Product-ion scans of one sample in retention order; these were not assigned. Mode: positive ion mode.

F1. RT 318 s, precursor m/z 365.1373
55.0548  2
57.0704  6
69.0704  3
71.0862  4
91.0539  3
95.0855  6
100.9550  3
105.0698  4
116.1579  3
123.1163  3
137.0962  4
161.1335  3
181.8089  4
297.1863  4
298.1875  5
365.1417  100

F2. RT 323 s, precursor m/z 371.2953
67.0548  12
71.0860  17
81.0702  29
89.0601  11
93.0700  16
95.0858  33
99.0444  11
105.0704  12
107.0856  28
109.1014  28
115.0758  12
119.0861  13
121.0649  21
121.1014  25
133.1013  22
135.1171  32
147.1169  22
149.1328  26
161.1329  24
163.1485  14
165.0913  18
175.1487  16
184.0738  15
187.1494  11
201.1642  15
209.1548  11
215.1798  26
227.1284  20
229.1605  11
229.1966  12
235.1705  17
261.1865  12
275.2022  10
321.2575  16
339.2711  13
371.2964  100

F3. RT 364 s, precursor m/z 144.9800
62.9295  18
103.9557  11
121.9663  100
144.9823  6

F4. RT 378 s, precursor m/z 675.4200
59.0498  4
87.0443  6
536.1689  3
577.5298  3
675.4253  100

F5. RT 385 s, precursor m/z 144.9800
62.9295  17
103.9556  11
121.9662  100
144.9823  6

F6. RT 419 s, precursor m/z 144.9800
62.9296  17
103.9556  11
121.9663  100
144.9823  6

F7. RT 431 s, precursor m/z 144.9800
62.9296  17
103.9557  12
121.9663  100
144.9824  6

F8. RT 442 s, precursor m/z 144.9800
62.9295  17
103.9557  11
121.9663  100
144.9823  6

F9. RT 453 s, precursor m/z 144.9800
62.9296  18
103.9557  10
121.9663  100
144.9823  6

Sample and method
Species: Homo sapiens
Acquired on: Q Exactive
Sample: extract: methanol; material: urine; method: C18 positive ESI, Q Exactive; clinical group: healthy
Dataset: Amerindians UrbanizationGradient
